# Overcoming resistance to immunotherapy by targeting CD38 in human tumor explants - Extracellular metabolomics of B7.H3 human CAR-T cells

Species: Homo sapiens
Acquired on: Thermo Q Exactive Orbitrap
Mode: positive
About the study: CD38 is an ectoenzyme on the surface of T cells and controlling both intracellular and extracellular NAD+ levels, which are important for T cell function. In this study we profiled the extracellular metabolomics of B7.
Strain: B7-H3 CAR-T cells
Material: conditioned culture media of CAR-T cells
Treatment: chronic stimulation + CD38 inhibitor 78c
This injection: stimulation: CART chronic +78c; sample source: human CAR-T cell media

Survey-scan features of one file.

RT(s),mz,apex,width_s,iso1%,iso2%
306,248.149,1.2e6,31,-,-
306,127.050,1.2e6,29,-,-
306,113.071,1.1e6,20,-,-
306,127.123,8.6e5,11,-,-
306,234.149,8.2e5,25,-,-
306,123.067,7.1e5,10,-,-
306,126.055,6.1e5,20,-,-
306,158.081,5.7e5,45,-,-
306,193.109,5.5e5,10,-,-
306,202.180,4.5e5,30,-,-
306,218.102,4.2e5,34,-,-
306,178.123,4.2e5,11,-,-
306,462.141,4.0e5,7,-,-
306,357.119,3.9e5,5,-,-
308,186.076,2.4e6,21,-,-
308,189.074,1.4e6,13,-,-
308,201.124,9.5e5,18,-,-
308,137.039,9.0e5,16,-,-
308,458.200,6.9e5,10,-,-
308,412.129,5.7e5,18,-,-
308,287.141,5.2e5,23,-,-
308,190.071,4.8e5,21,-,-
308,494.222,3.9e5,7,-,-
308,200.103,3.7e5,17,-,-
308,513.159,3.6e5,17,-,-
309,204.087,2.9e6,24,-,-
309,73.076,2.4e6,5,-,-
309,414.121,2.1e6,18,-,-
309,155.082,2.0e6,6,-,-
309,139.098,1.5e6,14,-,-
309,98.071,1.5e6,11,-,-
309,101.071,1.1e6,6,-,-
309,331.130,7.6e5,14,-,-
309,187.225,6.1e5,31,-,-
309,315.090,4.1e5,15,-,-
310,144.066,1.1e6,25,-,-
310,510.227,8.1e5,13,-,-
310,109.101,4.1e5,26,-,-
310,358.167,3.4e5,11,-,-
311,293.121,3.8e6,16,-,-
311,127.056,1.4e6,15,-,-
311,201.087,1.3e6,25,-,-
311,242.114,1.3e6,23,-,-
311,155.034,1.0e6,26,-,-
311,278.149,8.2e5,33,-,-
311,294.172,6.7e5,16,-,-
311,261.041,5.8e5,17,-,-
311,124.063,5.6e5,18,-,-
311,207.072,4.9e5,13,-,-
311,152.047,4.9e5,30,-,-
311,376.177,4.8e5,21,-,-
311,457.204,4.6e5,11,-,-
311,220.082,4.5e5,21,-,-
311,511.138,4.1e5,10,-,-
311,156.070,4.1e5,18,-,-
311,126.060,3.8e5,13,-,-
311,100.044,3.8e5,13,-,-
312,394.188,3.8e6,20,18,-
312,313.092,3.0e6,18,-,-
312,255.098,2.9e6,48,17,-
312,230.139,2.6e6,28,-,-
312,209.118,2.5e6,16,-,-
312,292.125,2.2e6,16,-,-
312,195.077,2.1e6,16,-,-
312,410.181,1.9e6,17,15,-
312,157.067,1.9e6,14,-,-
312,101.041,1.9e6,13,-,-
312,413.125,1.8e6,21,-,-
312,192.092,1.6e6,15,-,-
312,175.077,1.5e6,11,-,-
312,151.087,1.2e6,16,-,-
312,203.103,1.1e6,22,-,-
312,102.055,9.9e5,20,-,-
312,393.192,9.2e5,17,-,-
312,330.082,6.4e5,14,-,-
312,172.080,6.4e5,30,-,-
312,104.107,5.4e5,23,-,-
312,184.061,4.6e5,24,-,-
312,160.061,4.2e5,21,-,-
312,149.071,4.2e5,33,-,-
312,283.140,4.1e5,25,-,-
312,124.057,4.1e5,16,-,-
312,152.071,4.1e5,24,-,-
312,302.105,3.8e5,11,-,-
312,347.104,3.8e5,22,-,-
312,137.056,3.7e5,8,-,-
312,284.124,3.6e5,30,-,-
312,340.141,3.5e5,8,-,-
313,118.086,3.7e6,41,-,-
313,128.071,1.5e6,47,-,-
313,248.094,1.2e6,20,-,-
313,123.081,1.2e6,13,-,-
313,308.155,1.1e6,16,-,-
313,240.109,1.0e6,10,-,-
313,228.196,1.0e6,34,-,-
313,273.084,9.3e5,11,-,-
313,176.092,9.0e5,26,-,-
313,138.055,8.1e5,16,-,-
313,200.201,5.9e5,32,-,-
313,240.098,5.9e5,33,-,-
